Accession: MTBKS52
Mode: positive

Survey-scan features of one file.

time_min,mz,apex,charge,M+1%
0.08,141.962,1.3e2,-,-
0.29,128.952,4.2e1,-,-
0.30,158.964,7.1e1,-,-
0.30,130.966,3.8e1,-,-
0.38,113.965,4.1e1,-,-
0.40,158.964,7.5e1,-,-
0.48,128.954,3.8e1,-,-
0.50,130.970,3.9e1,-,-
0.70,110.003,7.6e2,-,-
0.70,112.009,2.3e2,-,-
0.70,182.966,2.0e2,-,-
0.70,200.976,1.8e2,-,-
0.70,640.885,1.2e2,1,66
0.70,128.022,1.2e2,-,-
0.70,151.036,1.1e2,-,-
0.70,114.990,1.1e2,-,-
0.70,413.885,9.7e1,-,-
0.70,671.850,8.2e1,-,-
0.70,669.837,6.4e1,-,-
0.70,383.932,6.2e1,-,-
0.70,202.972,6.1e1,-,-
0.70,672.835,5.6e1,-,-
0.71,223.991,3.2e2,-,-
0.71,111.012,2.2e2,-,-
0.71,254.945,2.0e2,-,-
0.71,213.918,1.5e2,-,-
0.71,225.991,1.1e2,-,-
0.71,224.993,1.1e2,-,-
0.71,639.889,8.8e1,-,-
0.71,184.963,8.4e1,-,-
0.71,384.931,6.9e1,-,-
0.71,214.922,4.9e1,-,-
0.72,112.970,8.4e1,-,-
0.72,255.944,7.2e1,-,-
0.72,231.926,6.5e1,-,-
0.72,183.969,6.4e1,-,-
0.72,201.973,4.5e1,-,-
0.73,140.964,2.3e2,-,-
0.77,510.790,1.5e2,-,-
0.77,678.715,1.1e2,-,-
0.77,696.680,9.3e1,-,-
0.77,848.632,6.9e1,-,-
0.77,1098.515,6.4e1,-,-
0.77,932.600,5.4e1,-,-
0.77,1182.475,5.1e1,1,65
0.77,1352.410,4.8e1,-,-
0.77,360.832,4.5e1,-,-
0.78,526.761,4.4e2,-,-
0.78,442.801,3.3e2,-,-
0.78,528.761,2.0e2,-,-
0.78,190.914,1.6e2,-,-
0.78,358.839,1.4e2,-,-
0.78,778.652,1.3e2,-,-
0.78,946.574,1.2e2,-,-
0.78,294.850,1.0e2,-,-
0.78,864.616,9.2e1,-,-
0.78,930.604,7.3e1,-,-
0.78,1114.499,6.9e1,-,-
0.78,1200.468,6.5e1,-,-
0.78,1048.515,5.7e1,-,-
0.78,530.759,5.4e1,-,-
0.78,1452.341,4.5e1,-,-
0.78,1199.463,4.1e1,-,-
0.78,1083.499,4.0e1,-,-
0.79,290.847,2.6e3,1,5
0.79,542.733,9.5e2,-,-
0.79,122.924,9.1e2,-,-
0.79,458.773,7.8e2,-,-
0.79,544.733,4.9e2,-,-
0.79,208.888,4.7e2,-,-
0.79,274.877,3.9e2,-,-
0.79,460.773,3.4e2,-,-
0.79,124.927,1.8e2,-,-
0.79,444.799,1.4e2,-,-
0.79,1032.530,9.4e1,1,47
0.79,1120.463,8.8e1,-,-
0.79,1038.497,7.9e1,-,-
0.79,954.531,7.8e1,-,-
0.79,952.533,7.2e1,-,-
0.79,210.887,5.8e1,-,-
0.79,1366.363,5.4e1,-,-
0.79,992.534,3.9e1,-,-
0.81,212.850,3.2e2,-,-
0.82,104.103,5.3e2,-,-
0.82,185.035,2.7e2,-,-
0.82,222.032,1.5e2,-,-
0.82,348.782,1.4e2,-,-
0.82,214.848,6.3e1,-,-
0.82,486.717,4.4e1,-,-
0.83,147.078,1.6e2,-,-
0.83,305.140,1.2e2,-,-
0.84,310.826,1.0e2,-,-
0.85,130.050,3.1e2,-,-
0.85,258.114,9.7e1,-,-
0.85,186.020,6.3e1,-,-
0.85,148.060,4.5e2,-,-
0.85,102.057,8.6e1,-,-
0.85,104.071,8.5e1,-,-
0.85,149.067,4.7e1,-,-
0.86,134.053,4.4e1,-,-
0.87,215.018,7.1e1,-,-
0.87,203.059,3.8e1,-,-
0.88,219.030,1.0e2,-,-
0.89,455.119,2.3e2,-,-
0.90,138.055,2.9e2,-,-
0.90,381.085,1.6e2,-,-
0.91,293.067,3.3e2,-,-
0.91,265.020,4.3e1,-,-
0.92,263.019,3.3e2,-,-
0.92,116.070,2.8e2,-,-
0.92,247.047,5.9e1,-,-
0.92,161.094,3.8e1,-,-
0.93,724.208,8.0e1,-,-
0.94,382.085,5.8e2,-,-
0.94,543.137,5.3e2,-,-
0.94,383.084,4.5e2,-,-
0.94,365.107,4.1e2,1,19
0.94,335.069,2.7e2,-,-
0.94,127.040,2.0e2,-,-
0.94,276.126,1.7e2,-,-
0.94,145.051,1.5e2,-,-
0.94,490.182,1.4e2,-,-
0.94,1065.316,1.1e2,-,-
0.94,783.219,9.0e1,-,-
0.94,707.216,8.5e1,1,29
0.94,163.063,7.3e1,-,-
0.94,123.058,6.0e1,-,-
0.94,109.030,4.1e1,-,-
0.95,348.073,5.1e2,-,-
0.95,738.154,1.8e2,1,47
0.95,576.105,8.2e1,1,37
0.95,396.044,8.2e1,-,-
0.95,261.041,7.9e1,-,-
0.96,325.116,2.8e2,-,-
0.96,489.200,5.5e1,-,-
0.96,837.149,7.1e1,-,-
0.97,276.000,6.0e1,-,-
0.98,517.011,6.5e1,-,-
1.01,460.210,3.7e1,-,-
1.02,118.088,6.4e1,-,-
1.10,277.971,8.1e1,-,-
1.28,118.088,8.9e1,-,-
1.30,348.073,4.9e2,1,19
1.30,364.068,4.7e1,-,-
1.35,242.996,4.6e1,-,-
1.35,169.014,4.5e1,-,-
1.40,141.961,5.3e1,-,-
1.42,150.062,7.7e1,-,-
1.43,133.033,4.6e1,-,-
1.47,461.978,6.6e1,-,-
1.47,222.065,6.3e1,-,-
1.47,125.026,5.3e1,-,-
1.47,143.034,4.9e1,-,-
1.48,169.016,1.9e2,-,-
1.48,242.994,1.1e2,-,-
1.48,449.976,8.4e1,-,-
1.48,113.025,7.0e1,-,-
1.48,141.020,5.6e1,-,-
1.48,450.984,5.5e1,-,-
1.48,227.021,4.2e1,-,-
1.49,437.977,2.0e2,-,-
1.49,337.093,1.5e2,2,33
1.50,393.988,2.1e2,-,-
1.50,129.020,1.8e2,-,-
1.50,438.983,1.8e2,-,-
1.50,139.004,1.7e2,-,-
1.50,111.009,5.6e1,-,-
1.50,157.014,5.1e1,-,-
1.50,322.089,4.2e1,2,26
1.50,147.030,4.1e1,-,-
1.67,141.962,6.6e1,1,12
1.67,165.056,1.6e2,1,12
1.68,123.046,1.5e2,-,-
1.78,158.965,5.0e1,-,-
1.80,322.088,6.6e1,-,-
1.84,113.036,5.7e1,-,-
1.84,158.963,4.6e1,-,-
1.87,613.166,9.6e1,-,-
1.87,147.048,4.5e1,-,-
1.88,182.081,3.5e2,1,13
1.88,307.081,1.9e2,2,34
1.88,136.077,1.3e2,-,-
1.88,308.087,5.6e1,-,-
1.88,123.043,4.2e1,-,-
1.89,101.025,8.5e1,-,-
1.89,346.054,7.0e1,-,-
1.95,348.075,1.7e2,-,-
1.96,132.101,2.9e2,-,-
1.97,136.065,1.0e2,-,-
1.98,268.102,8.5e2,-,-
1.98,269.111,1.6e2,-,-
2.04,152.057,4.4e1,-,-
2.05,132.101,4.0e2,1,9
2.08,158.964,6.8e1,-,-
2.11,346.115,4.8e1,-,-
2.14,128.954,4.1e1,-,-
2.19,158.966,6.6e1,1,11
2.23,128.953,3.6e1,-,-
2.27,158.961,7.5e1,-,-
2.33,141.959,5.0e1,-,-
2.38,158.962,7.5e1,-,-
2.55,167.094,1.0e2,-,-
2.55,131.052,3.7e1,-,-
2.56,166.085,5.1e2,-,-
2.63,130.972,4.6e1,-,-
2.71,128.955,4.2e1,-,-
2.77,141.963,4.4e1,1,14
2.91,158.965,8.6e1,-,-
2.93,474.176,1.4e2,-,-
3.06,130.969,5.0e1,-,-
3.06,501.134,5.0e1,-,-
3.07,128.954,5.4e1,-,-
3.10,130.971,3.9e1,-,-
3.11,113.967,5.4e1,-,-
3.14,448.201,1.8e2,-,-
3.14,449.197,3.8e1,-,-
3.15,158.965,8.7e1,-,-
3.15,141.962,4.6e1,-,-
3.20,205.099,1.6e2,-,-
3.20,189.076,7.0e1,-,-
3.27,130.971,4.9e1,-,-
3.27,141.962,3.8e1,-,-
3.35,231.173,6.1e1,-,-
3.51,158.964,9.1e1,-,-
3.54,130.971,3.7e1,-,-
3.58,113.966,5.7e1,-,-
3.59,141.965,3.8e1,-,-
3.60,581.151,1.8e3,1,30
3.63,436.187,3.9e1,-,-
3.64,177.059,6.5e1,-,-
3.64,141.962,4.7e1,-,-
3.66,130.969,5.4e1,-,-
3.67,158.965,8.2e1,-,-
3.72,158.964,9.4e1,-,-
3.78,595.167,7.5e1,-,-
3.79,581.149,3.8e3,1,31
3.79,563.135,6.0e1,-,-
3.79,1215.187,4.0e1,-,-
3.80,613.141,8.9e1,1,23
3.80,580.146,7.1e1,-,-
3.80,563.146,5.4e1,-,-
3.80,579.133,5.0e1,-,-
3.86,580.153,4.6e1,-,-
3.86,406.165,3.9e1,-,-
3.88,565.156,2.0e3,1,34
3.89,233.087,6.2e1,-,-
3.92,610.159,4.3e1,-,-
3.92,611.161,2.3e3,1,33
3.93,664.084,7.0e1,-,-
3.97,727.230,3.9e1,-,-
3.99,128.954,3.9e1,-,-
4.00,595.170,5.3e1,-,-
4.05,547.145,1.3e2,-,-
4.05,619.077,4.9e1,-,-
4.06,1182.227,3.8e1,-,-
4.07,565.152,4.1e3,1,39
4.07,956.146,4.4e1,-,-
4.08,730.053,8.0e1,-,-
4.08,437.999,6.9e1,-,-
4.08,340.080,2.9e2,-,-
4.11,449.111,6.3e2,1,25
4.12,141.961,4.6e1,-,-
4.15,565.154,2.6e3,1,31
4.21,596.176,1.2e2,-,-
4.26,236.187,2.7e2,1,14
4.27,598.179,6.0e1,-,-
4.28,595.166,2.9e3,1,29
4.28,433.118,9.4e1,-,-
4.28,648.079,8.8e1,-,-
4.32,141.962,4.6e1,-,-
4.34,480.226,2.0e2,-,-
4.36,128.952,4.0e1,-,-
4.38,757.201,1.9e3,1,38
4.41,625.178,2.5e3,1,27
4.41,787.213,1.6e3,1,41
4.41,482.245,1.9e2,1,23
4.41,678.095,5.5e1,1,57
4.46,480.228,1.8e2,1,30
4.47,158.963,1.0e2,1,14
4.48,128.951,4.0e1,-,-
4.49,483.249,4.4e1,-,-
4.52,683.149,3.0e2,1,32
4.55,433.118,1.3e2,-,-
4.58,111.020,4.3e1,-,-
4.60,141.963,4.7e1,-,-
4.64,503.198,1.8e2,1,36
4.64,358.148,4.6e1,-,-
4.64,593.159,3.7e1,-,-
4.65,757.202,1.2e2,1,37
4.65,311.134,6.8e1,-,-
4.65,520.199,6.1e1,-,-
4.68,147.049,6.9e1,-,-
4.68,147.045,4.4e1,-,-
4.70,463.129,7.3e1,1,43
4.73,449.111,4.3e2,1,25
4.74,339.081,6.1e1,-,-
4.75,479.119,6.6e1,-,-
4.77,141.963,5.6e1,-,-
4.77,128.954,4.7e1,-,-
4.83,130.969,5.3e1,-,-
4.85,801.228,2.0e3,1,39
4.85,741.206,1.5e3,1,41
4.86,331.090,1.2e2,-,-
4.86,493.141,1.1e2,-,-
4.87,771.219,3.5e3,1,37
4.90,655.181,8.9e1,-,-
4.96,579.174,9.6e1,-,-
4.96,186.963,3.9e1,-,-
4.96,182.190,6.8e1,-,-
4.98,141.960,4.9e1,-,-
5.03,639.196,8.2e2,1,30
5.05,609.187,1.7e2,-,-
5.08,577.159,1.8e2,-,-
5.12,741.207,1.6e2,-,-
5.13,141.959,4.4e1,-,-
5.15,771.214,1.2e2,-,-
5.19,433.116,6.6e1,-,-
5.23,353.090,1.2e2,1,23
5.24,859.194,2.0e2,1,45
5.25,128.953,4.8e1,-,-
5.26,186.960,4.3e1,-,-
5.29,493.130,3.0e3,1,29
5.29,985.266,3.8e2,1,62
5.29,1038.172,8.3e1,1,71
5.29,331.086,5.3e1,-,-
5.29,592.060,5.3e1,-,-
5.29,829.185,3.8e1,-,-
5.31,496.148,4.0e1,-,-
5.32,463.127,4.3e2,1,21
5.34,845.222,4.3e1,-,-
5.37,128.954,5.9e1,-,-
5.51,493.140,1.4e2,-,-
5.51,831.236,1.3e2,-,-
5.51,771.215,3.8e1,-,-
5.52,719.220,1.1e2,-,-
5.52,720.232,5.5e1,-,-
5.53,689.215,1.6e2,1,44
5.56,801.229,5.9e1,-,-
5.62,113.966,6.3e1,-,-
5.64,186.963,4.4e1,-,-
5.67,801.231,9.0e1,-,-
5.69,141.963,5.2e1,-,-
5.72,689.214,1.7e2,1,39
5.72,113.968,5.6e1,-,-
5.73,128.953,4.8e1,-,-
5.76,411.047,6.1e1,-,-
5.76,186.963,3.9e1,-,-
5.81,557.168,7.7e1,-,-
5.84,113.965,5.9e1,-,-
5.85,141.961,5.5e1,-,-
5.87,128.957,5.2e1,-,-
5.96,128.955,5.8e1,-,-
6.00,186.961,4.9e1,-,-
6.03,699.198,7.7e1,1,38
6.05,113.966,7.1e1,-,-
6.07,128.952,4.7e1,-,-
6.11,689.207,7.2e1,-,-
6.11,128.956,5.5e1,-,-
6.14,130.971,6.7e1,-,-
6.14,186.957,3.7e1,-,-
6.15,141.963,5.3e1,-,-
6.22,186.960,5.6e1,-,-
6.33,128.956,5.3e1,-,-
6.38,557.170,1.2e2,-,-
6.38,796.266,4.1e1,-,-
6.38,558.184,3.8e1,-,-
6.39,761.233,2.3e2,1,44
6.47,186.964,4.1e1,-,-
6.53,130.969,6.5e1,-,-
6.62,128.954,5.6e1,-,-
6.94,186.960,5.5e1,-,-
6.96,141.962,5.5e1,-,-
7.00,128.953,6.1e1,-,-
7.02,158.964,1.5e2,-,-
7.04,186.962,4.5e1,-,-
7.05,331.085,2.4e2,1,18
7.08,128.955,6.2e1,-,-
7.09,527.155,7.2e1,-,-
7.13,195.140,4.6e1,-,-
7.13,351.216,4.1e1,-,-
7.14,293.215,9.8e1,1,23
7.15,275.204,1.6e2,1,25
7.15,364.144,8.4e1,-,-
7.16,130.969,7.3e1,-,-
7.27,158.962,1.3e2,-,-
7.31,141.963,5.6e1,-,-
7.35,186.961,5.2e1,-,-
7.42,128.954,5.8e1,-,-
7.42,112.017,4.1e1,-,-
7.46,113.966,6.6e1,-,-
7.55,295.228,7.5e1,-,-
7.55,307.092,4.4e1,-,-
7.55,266.061,3.8e1,-,-
7.56,277.223,6.3e1,-,-
7.56,195.142,5.4e1,-,-
7.58,186.962,4.2e1,-,-
7.59,295.233,9.3e1,-,-
7.60,141.964,4.8e1,-,-
7.61,141.960,5.1e1,-,-
7.63,277.219,3.7e1,-,-
